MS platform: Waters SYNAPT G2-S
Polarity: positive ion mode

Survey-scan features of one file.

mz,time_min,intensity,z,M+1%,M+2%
206.118,1.69,7.7e2,-,-,-
187.123,1.69,6.5e2,-,-,-
262.192,1.72,1.1e3,-,-,-
258.066,1.72,1.1e3,-,-,-
281.146,1.72,1.0e3,-,-,-
220.134,1.72,9.6e2,-,-,-
275.132,1.72,9.5e2,-,-,-
179.113,1.72,8.7e2,-,-,-
225.111,1.72,8.5e2,-,-,-
364.975,1.72,8.1e2,-,-,-
268.119,1.72,8.1e2,-,-,-
311.146,1.72,7.1e2,-,-,-
119.086,1.74,1.2e3,-,-,-
139.124,1.74,1.2e3,-,-,-
154.124,1.74,1.0e3,-,-,-
192.096,1.74,9.7e2,-,-,-
304.192,1.74,8.7e2,-,-,-
134.096,1.74,8.5e2,-,-,-
184.171,1.74,7.7e2,-,-,-
420.976,1.76,1.2e3,-,-,-
194.155,1.76,1.1e3,-,-,-
435.056,1.76,1.1e3,-,-,-
224.135,1.76,1.0e3,-,-,-
207.153,1.76,9.2e2,-,-,-
274.931,1.76,8.9e2,-,-,-
172.122,1.76,8.3e2,-,-,-
197.166,1.76,8.3e2,-,-,-
239.088,1.76,8.2e2,-,-,-
497.237,1.76,6.4e2,-,-,-
293.187,1.77,1.0e3,-,-,-
370.976,1.77,9.8e2,-,-,-
242.043,1.77,9.8e2,-,-,-
368.128,1.77,8.6e2,-,-,-
322.204,1.77,8.6e2,-,-,-
250.040,1.79,1.2e3,-,-,-
256.192,1.79,1.1e3,-,-,-
244.191,1.79,1.1e3,-,-,-
195.036,1.79,1.1e3,-,-,-
277.099,1.79,9.6e2,-,-,-
267.952,1.79,9.6e2,-,-,-
292.192,1.79,9.1e2,-,-,-
227.176,1.79,9.0e2,-,-,-
422.961,1.79,8.7e2,-,-,-
478.964,1.79,7.8e2,-,-,-
208.171,1.79,7.0e2,-,-,-
225.161,1.81,1.2e3,-,-,-
318.032,1.81,1.2e3,-,-,-
281.187,1.81,9.6e2,-,-,-
166.042,1.81,9.5e2,-,-,-
307.205,1.81,8.3e2,-,-,-
356.952,1.83,1.2e3,-,-,-
265.973,1.83,1.2e3,-,-,-
149.097,1.83,1.0e3,-,-,-
250.044,1.83,9.5e2,-,-,-
121.102,1.83,8.7e2,-,-,-
241.192,1.83,7.2e2,-,-,-
192.099,1.83,7.0e2,-,-,-
117.071,1.83,6.3e2,-,-,-
316.022,1.84,1.2e3,-,-,-
132.082,1.84,1.1e3,-,-,-
133.065,1.84,9.6e2,-,-,-
429.954,1.84,9.1e2,-,-,-
109.102,1.84,7.4e2,-,-,-
168.999,1.84,5.6e2,-,-,-
212.166,1.86,9.0e2,-,-,-
364.969,1.86,7.4e2,-,-,-
186.139,1.86,6.8e2,-,-,-
274.938,1.88,1.0e3,-,-,-
267.947,1.88,9.5e2,-,-,-
137.097,1.88,8.4e2,-,-,-
341.095,1.88,8.0e2,-,-,-
218.977,1.88,7.3e2,-,-,-
131.086,1.88,6.6e2,-,-,-
328.109,1.89,9.9e2,-,-,-
190.160,1.89,9.8e2,-,-,-
165.048,1.89,9.7e2,-,-,-
248.130,1.89,7.9e2,-,-,-
295.204,1.89,6.0e2,-,-,-
151.131,1.91,1.2e3,-,-,-
204.105,1.91,9.4e2,-,-,-
294.171,1.91,7.5e2,-,-,-
252.126,1.91,7.2e2,-,-,-
199.152,1.91,6.5e2,-,-,-
283.104,1.93,1.2e3,-,-,-
356.961,1.93,1.0e3,-,-,-
369.123,1.93,9.7e2,-,-,-
223.144,1.93,9.5e2,-,-,-
366.127,1.93,9.1e2,-,-,-
228.197,1.93,6.9e2,-,-,-
430.244,1.93,6.7e2,-,-,-
320.187,1.93,6.6e2,-,-,-
451.214,1.93,6.5e2,-,-,-
243.081,1.93,6.3e2,-,-,-
362.989,1.95,1.0e3,-,-,-
196.962,1.95,9.4e2,-,-,-
179.108,1.95,9.4e2,-,-,-
172.114,1.95,8.5e2,-,-,-
258.207,1.95,8.2e2,-,-,-
131.931,1.95,6.8e2,-,-,-
547.334,1.95,5.8e2,-,-,-
185.166,1.95,5.3e2,-,-,-
324.062,1.96,1.1e3,-,-,-
296.070,1.96,7.9e2,-,-,-
125.097,1.96,7.7e2,-,-,-
271.083,1.96,7.1e2,-,-,-
329.952,1.96,7.0e2,-,-,-
144.032,1.96,6.2e2,-,-,-
214.181,1.98,1.2e3,-,-,-
290.076,1.98,9.9e2,-,-,-
194.148,1.98,9.8e2,-,-,-
355.131,1.98,6.5e2,-,-,-
163.113,1.98,6.2e2,-,-,-
111.969,2.00,8.8e2,-,-,-
172.077,2.00,7.7e2,-,-,-
192.104,2.00,7.4e2,-,-,-
153.096,2.00,6.3e2,-,-,-
263.993,2.00,6.2e2,-,-,-
198.129,2.00,5.9e2,-,-,-
198.186,2.00,5.8e2,-,-,-
283.097,2.01,9.8e2,-,-,-
336.889,2.01,9.0e2,-,-,-
268.119,2.01,8.3e2,-,-,-
114.966,2.01,7.8e2,-,-,-
255.080,2.01,7.3e2,-,-,-
487.164,2.01,7.0e2,-,-,-
225.075,2.01,6.8e2,-,-,-
356.281,2.01,6.0e2,-,-,-
212.158,2.01,5.7e2,-,-,-
268.192,2.01,4.9e2,-,-,-
369.127,2.01,4.8e2,-,-,-
218.155,2.03,1.2e3,-,-,-
145.102,2.03,8.1e2,-,-,-
131.004,2.03,7.3e2,-,-,-
142.962,2.03,7.0e2,-,-,-
696.439,2.03,6.1e2,-,-,-
308.224,2.03,6.1e2,-,-,-
133.014,2.06,1.2e3,-,-,-
244.191,2.06,1.1e3,-,-,-
149.046,2.06,9.3e2,-,-,-
254.933,2.06,9.0e2,-,-,-
237.197,2.06,8.4e2,-,-,-
221.169,2.06,8.2e2,-,-,-
373.013,2.06,8.2e2,-,-,-
304.193,2.06,7.0e2,-,-,-
329.035,2.06,7.0e2,-,-,-
266.884,2.06,6.9e2,-,-,-
373.112,2.06,6.8e2,-,-,-
281.074,2.06,6.0e2,-,-,-
261.109,2.06,5.8e2,-,-,-
239.958,2.06,5.7e2,-,-,-
224.959,2.08,1.2e3,-,-,-
218.979,2.08,8.4e2,-,-,-
249.938,2.08,4.5e2,-,-,-
196.153,2.09,1.2e3,-,-,-
276.909,2.09,7.3e2,-,-,-
243.027,2.09,7.1e2,-,-,-
258.853,2.09,6.9e2,-,-,-
334.911,2.09,6.6e2,-,-,-
121.102,2.09,5.6e2,-,-,-
325.927,2.09,5.6e2,-,-,-
192.097,2.09,5.4e2,-,-,-
181.131,2.11,1.1e3,-,-,-
194.155,2.11,9.6e2,-,-,-
209.021,2.11,9.0e2,-,-,-
300.944,2.11,8.2e2,-,-,-
271.964,2.11,7.6e2,-,-,-
315.098,2.11,7.1e2,-,-,-
290.955,2.11,6.8e2,-,-,-
295.884,2.11,6.2e2,-,-,-
242.907,2.11,6.2e2,-,-,-
178.129,2.11,5.5e2,-,-,-
174.995,2.13,8.2e2,-,-,-
236.984,2.13,6.0e2,-,-,-
161.097,2.13,5.5e2,-,-,-
293.138,2.13,5.3e2,-,-,-
295.202,2.13,4.8e2,-,-,-
307.205,2.15,7.3e2,-,-,-
144.035,2.15,6.6e2,-,-,-
254.099,2.15,6.6e2,-,-,-
167.111,2.15,3.8e2,-,-,-
272.132,2.16,9.2e2,-,-,-
340.129,2.16,8.8e2,-,-,-
356.962,2.16,7.8e2,-,-,-
353.954,2.16,7.5e2,-,-,-
437.057,2.16,6.2e2,-,-,-
346.963,2.16,4.9e2,-,-,-
213.021,2.18,1.1e3,-,-,-
201.071,2.18,9.3e2,-,-,-
373.002,2.18,8.7e2,-,-,-
211.055,2.18,7.4e2,-,-,-
225.011,2.18,7.2e2,-,-,-
145.035,2.18,7.1e2,-,-,-
329.947,2.18,6.8e2,-,-,-
460.276,2.18,6.5e2,-,-,-
269.097,2.18,5.6e2,-,-,-
294.207,2.18,5.3e2,-,-,-
282.093,2.20,9.6e2,-,-,-
365.055,2.20,6.9e2,-,-,-
181.036,2.20,6.6e2,-,-,-
171.120,2.20,6.5e2,-,-,-
